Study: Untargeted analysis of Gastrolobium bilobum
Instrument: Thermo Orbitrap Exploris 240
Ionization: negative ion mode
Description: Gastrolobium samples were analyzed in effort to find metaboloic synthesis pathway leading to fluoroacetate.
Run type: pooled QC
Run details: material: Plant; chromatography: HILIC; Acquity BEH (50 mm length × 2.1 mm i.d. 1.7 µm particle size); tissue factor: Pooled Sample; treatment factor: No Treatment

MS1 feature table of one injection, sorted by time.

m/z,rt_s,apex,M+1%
115.921,1,3.3e5,-
91.000,2,2.6e5,-
245.875,2,3.4e4,-
207.919,2,3.4e4,-
328.810,2,4.8e4,-
399.844,2,4.0e4,-
174.002,2,3.0e4,-
257.857,2,5.2e4,-
234.832,2,4.2e4,-
201.859,2,3.8e4,-
174.887,2,3.4e4,-
265.912,2,6.0e4,-
137.892,2,5.2e4,-
312.172,2,5.1e4,-
219.872,2,4.1e4,-
199.851,2,4.0e4,-
206.922,2,3.0e4,-
192.929,2,3.0e4,-
328.850,3,5.1e4,-
310.842,3,3.5e4,-
314.835,3,3.1e4,-
234.820,3,5.6e4,-
146.939,3,3.5e4,-
68.996,3,5.6e4,-
326.188,3,4.0e4,-
262.908,3,3.8e4,-
183.037,3,8.8e4,-
314.879,3,5.3e4,-
396.146,3,3.4e4,-
132.900,4,4.6e4,-
316.739,4,3.2e4,-
288.914,4,2.8e4,-
284.841,4,3.8e4,-
316.921,4,5.3e4,-
289.902,4,4.2e4,-
333.899,4,4.2e4,-
338.878,4,3.2e4,-
298.157,4,3.1e4,-
383.190,5,7.3e4,28
216.854,5,8.2e4,-
257.819,5,5.8e4,-
68.014,5,5.1e4,-
245.895,5,7.2e4,-
121.944,5,5.7e4,-
304.086,5,3.7e4,-
255.822,5,6.1e4,-
165.023,5,3.0e4,-
410.162,5,3.0e4,-
230.901,6,7.1e4,-
246.927,6,3.0e4,-
289.891,6,3.2e4,-
92.928,6,3.2e4,-
202.906,6,3.1e4,-
202.882,6,3.1e4,-
93.021,6,2.9e4,-
120.032,7,3.1e4,-
265.972,7,3.2e4,-
265.951,7,3.7e4,-
355.158,8,7.0e4,-
126.905,8,3.8e4,-
98.949,8,2.0e5,-
197.808,8,6.0e4,-
195.811,8,5.9e4,-
199.805,8,5.2e4,-
175.981,8,5.0e4,-
197.963,9,4.7e5,-
196.853,9,8.1e4,-
247.960,9,7.0e4,-
214.880,9,5.3e4,-
163.897,9,5.0e4,-
91.010,9,5.0e4,-
173.926,9,3.6e5,-
248.960,9,2.6e5,-
129.936,9,1.9e5,-
190.929,9,1.1e5,-
157.901,9,1.1e5,-
215.877,9,5.1e4,-
201.997,9,5.0e4,-
148.970,9,4.6e4,-
543.442,9,3.8e5,-
489.278,9,3.0e5,30
180.973,9,2.1e5,-
118.993,9,1.9e5,-
202.929,9,1.8e5,-
65.265,9,1.7e5,-
177.903,9,1.1e5,-
367.907,9,9.9e4,-
318.980,9,8.6e4,-
196.902,9,6.8e4,-
174.926,9,4.2e4,-
83.931,9,3.7e4,-
117.019,9,3.6e5,-
507.122,9,3.2e5,-
257.035,9,2.7e5,-
602.368,9,2.6e5,-
553.289,9,2.6e5,-
619.372,9,2.3e5,45
339.233,9,2.1e5,-
601.361,9,1.6e5,-
195.906,9,1.4e5,-
681.296,9,1.4e5,-
171.947,9,1.2e5,-
68.996,9,1.2e5,-
635.367,9,1.1e5,-
208.935,9,1.0e5,-
491.374,9,7.8e4,-
362.875,9,7.4e4,-
168.989,9,6.8e4,-
188.950,9,5.9e4,-
236.953,9,5.7e4,-
132.923,9,5.1e4,-
186.934,9,4.9e4,-
273.891,10,4.1e5,-
102.932,10,3.8e5,-
220.147,10,3.3e5,-
489.396,10,2.3e5,-
197.009,10,2.2e5,-
545.299,10,2.1e5,40
599.381,10,1.1e5,-
701.427,10,9.9e4,-
274.891,10,9.5e4,-
294.135,10,7.7e4,-
128.960,10,7.2e4,-
280.119,10,6.8e4,-
556.458,10,2.7e5,-
495.369,10,2.3e5,-
195.139,10,2.3e5,-
540.272,10,2.1e5,-
537.294,10,1.9e5,-
491.270,10,1.8e5,-
439.306,10,1.7e5,-
346.177,10,1.6e5,-
148.054,10,1.4e5,-
291.199,10,1.2e5,-
157.123,10,9.7e4,-
148.050,10,9.5e4,-
547.315,10,9.3e4,-
223.909,10,9.1e4,-
235.926,10,7.7e4,-
573.455,10,7.6e4,-
561.294,10,6.3e4,-
160.936,10,6.2e4,-
479.375,10,4.9e4,-
115.004,10,4.3e4,-
190.843,10,4.1e4,-
311.169,10,4.8e5,-
355.158,10,4.3e5,-
115.921,10,3.9e5,-
325.184,10,3.3e5,22
395.244,10,3.2e5,-
538.985,10,3.1e5,-
117.929,10,2.9e5,-
297.153,10,2.9e5,-
99.926,10,2.7e5,-
297.244,10,2.3e5,-
80.975,10,2.3e5,-
530.086,10,2.2e5,-
596.334,10,2.1e5,46
528.088,10,2.1e5,-
80.917,10,2.0e5,-
281.140,10,1.9e5,-
216.088,10,1.7e5,-
63.993,10,1.3e5,-
165.019,10,1.3e5,-
128.929,10,1.3e5,-
303.160,10,1.3e5,-
277.184,10,1.2e5,-
393.196,10,1.2e5,-
113.989,10,1.2e5,-
227.053,10,1.1e5,-
305.215,10,1.0e5,-
511.328,10,8.2e4,-
344.979,10,7.9e4,-
194.082,10,7.7e4,-
160.919,10,7.5e4,-
103.004,10,7.2e4,-
62.985,10,7.1e4,-
177.096,10,6.8e4,-
135.012,10,5.4e4,-
203.937,10,4.8e4,-
189.040,10,4.0e4,-
129.019,10,3.7e4,-
683.262,10,3.2e5,-
238.072,10,3.2e5,-
685.260,10,3.1e5,-
385.296,10,3.1e5,-
410.291,10,2.3e5,-
564.006,10,2.2e5,65
355.176,10,1.9e5,-
446.222,10,1.5e5,-
171.066,10,1.4e5,-
566.004,10,1.4e5,-
377.197,10,1.3e5,-
114.934,10,1.1e5,-
298.120,10,1.1e5,-
562.008,10,1.1e5,-
323.223,10,1.1e5,-
158.976,10,1.1e5,-
271.082,10,1.0e5,-
317.212,10,9.1e4,-
339.254,10,8.3e4,-
380.281,10,7.7e4,-
118.927,10,7.2e4,-
317.176,10,7.2e4,-
88.004,10,5.8e4,-
251.095,10,5.0e4,-
228.160,10,5.0e4,-
433.284,11,4.0e5,-
132.868,11,2.9e5,-
427.282,11,2.9e5,-
118.924,11,2.6e5,-
432.272,11,2.1e5,-
325.166,11,2.1e5,-
353.161,11,2.0e5,-
134.865,11,1.9e5,-
413.303,11,1.7e5,37
152.035,11,1.6e5,-
341.161,11,1.5e5,-
297.207,11,1.5e5,-
280.156,11,1.4e5,-
281.176,11,1.0e5,-
136.863,11,1.0e5,-
272.187,11,1.0e5,-
455.301,11,9.1e4,-
295.228,11,6.7e4,-
295.192,11,5.5e4,-
333.207,11,5.3e4,-
371.171,11,5.2e4,-
255.129,11,5.1e4,-
84.939,11,4.8e4,-
226.181,11,4.6e4,-
262.976,11,4.5e4,-
501.269,11,4.5e5,-
295.155,11,3.8e5,-
309.207,11,3.8e5,28
321.210,11,3.0e5,-
271.228,11,2.9e5,-
311.150,11,2.8e5,15
283.192,11,2.1e5,-
165.031,11,1.8e5,-
191.020,11,1.8e5,-
341.176,11,1.4e5,-
210.077,11,1.2e5,-
297.171,11,9.9e4,-
335.224,11,8.3e4,-
444.297,11,8.1e4,-
371.153,11,7.4e4,-
171.831,11,7.3e4,-
325.129,11,7.1e4,-
157.931,11,5.2e4,-
186.920,11,3.8e5,-
209.155,11,3.2e5,-
309.172,11,3.1e5,21
240.161,11,3.0e5,-
403.208,11,3.0e5,-
299.150,11,2.8e5,18
351.221,11,2.6e5,-
121.029,11,2.4e5,-
418.220,11,2.1e5,-
423.152,11,2.0e5,-
255.160,11,1.9e5,-
434.214,11,1.7e5,-
325.202,11,1.5e5,-
233.930,11,1.1e5,-
401.229,11,1.1e5,-
353.070,11,1.1e5,-
199.061,11,1.1e5,-
188.942,11,1.0e5,-
341.233,11,1.0e5,-
112.937,11,9.7e4,-
212.979,11,9.0e4,-
492.293,11,8.9e4,-
155.071,11,8.2e4,-
188.916,11,4.8e4,-
416.338,11,4.4e5,-
274.177,11,4.3e5,-
447.307,11,4.1e5,29
279.163,11,4.0e5,-
320.183,11,3.7e5,-
183.005,11,3.4e5,-
337.173,11,3.4e5,-
433.328,11,3.2e5,-
281.046,11,3.0e5,-
337.205,11,2.9e5,-
446.312,11,2.7e5,-
229.937,11,2.7e5,-
432.333,11,2.7e5,-
200.104,11,2.5e5,-
449.324,11,2.4e5,-
315.051,11,2.1e5,-
241.145,11,2.0e5,-
449.279,11,1.8e5,-
323.188,11,1.5e5,-
305.176,11,1.5e5,-
420.289,11,1.4e5,-
436.284,11,1.3e5,-
451.274,11,7.2e4,-
328.222,11,5.2e4,-
143.952,11,4.0e4,-
213.150,11,3.7e4,-
119.924,11,3.6e4,-
219.099,12,4.1e5,-
165.056,12,3.5e5,-
158.925,12,3.3e5,-
463.303,12,3.3e5,24
57.976,12,2.2e5,-
377.070,12,2.1e5,-
345.132,12,1.9e5,-
157.901,12,1.7e5,-
271.028,12,1.6e5,-
167.837,12,1.2e5,-
155.874,12,1.1e5,-
221.903,12,8.5e4,-
157.872,12,6.2e4,-
270.171,12,5.8e4,-
327.254,12,5.1e4,-
254.140,12,5.0e4,-
151.040,12,4.6e4,-
299.186,12,4.0e5,-
313.239,12,3.6e5,15
439.191,12,3.5e5,-
227.129,12,2.7e5,-
377.239,12,2.7e5,-
211.061,12,2.5e5,-
466.172,12,2.1e5,-
263.165,12,2.0e5,-
395.245,12,1.7e5,-
475.071,12,1.6e5,-
473.074,12,1.3e5,-
381.230,12,1.2e5,-
415.326,12,5.9e4,-
390.870,12,5.9e4,-
475.198,12,5.3e4,-
383.242,12,3.9e4,-
297.098,12,3.7e4,-
299.223,12,3.8e5,-
500.093,12,2.3e5,-
502.090,12,2.0e5,-
98.025,12,1.8e5,-
225.113,12,1.6e5,-
331.187,12,1.6e5,-
285.244,12,1.3e5,-
302.197,12,8.0e4,-
477.282,12,6.1e4,-
282.208,12,6.0e4,-
388.161,12,4.6e4,-
216.099,13,2.5e5,-
267.160,13,2.5e5,-
495.257,13,2.1e5,-
254.176,13,1.9e5,-
314.013,13,1.9e5,-
201.150,13,1.5e5,-
213.113,13,1.4e5,-
200.020,13,1.3e5,-
621.347,13,1.1e5,-
235.997,13,1.0e5,-
285.171,13,9.1e4,-
393.197,13,8.5e4,-
420.235,13,7.9e4,-
497.254,13,6.6e4,-
332.022,13,6.3e4,-
499.327,13,5.0e4,-
215.092,13,4.1e4,-
392.229,13,3.3e4,-
225.017,13,2.6e5,-
187.134,13,2.4e5,-
199.098,13,1.8e5,-
201.906,13,4.4e4,-
112.988,13,2.2e5,-
185.009,13,2.1e5,-
327.218,13,2.0e5,-
250.006,13,1.7e5,-
141.092,13,1.6e5,-
409.253,13,1.5e5,36
297.134,13,1.4e5,-
285.007,13,1.2e5,-
223.097,13,5.1e4,-
159.103,13,3.6e5,-
162.903,13,2.7e5,-
171.103,13,2.7e5,-
472.249,13,2.2e5,-
115.015,13,2.0e5,-
270.207,13,1.7e5,-
287.223,13,1.5e5,-
404.193,13,1.4e5,-
229.901,13,1.0e5,-
441.122,13,8.9e4,-
363.178,13,7.2e4,-
119.947,13,5.7e4,-
159.066,13,4.9e4,-
124.984,13,4.8e4,-
200.859,13,3.1e4,-
390.213,13,2.9e4,-
256.156,14,2.9e5,-
349.209,14,2.1e5,-
329.161,14,1.8e5,-
256.192,14,1.1e5,-
330.237,14,1.0e5,-
132.900,14,9.3e4,-
183.066,14,8.0e4,-
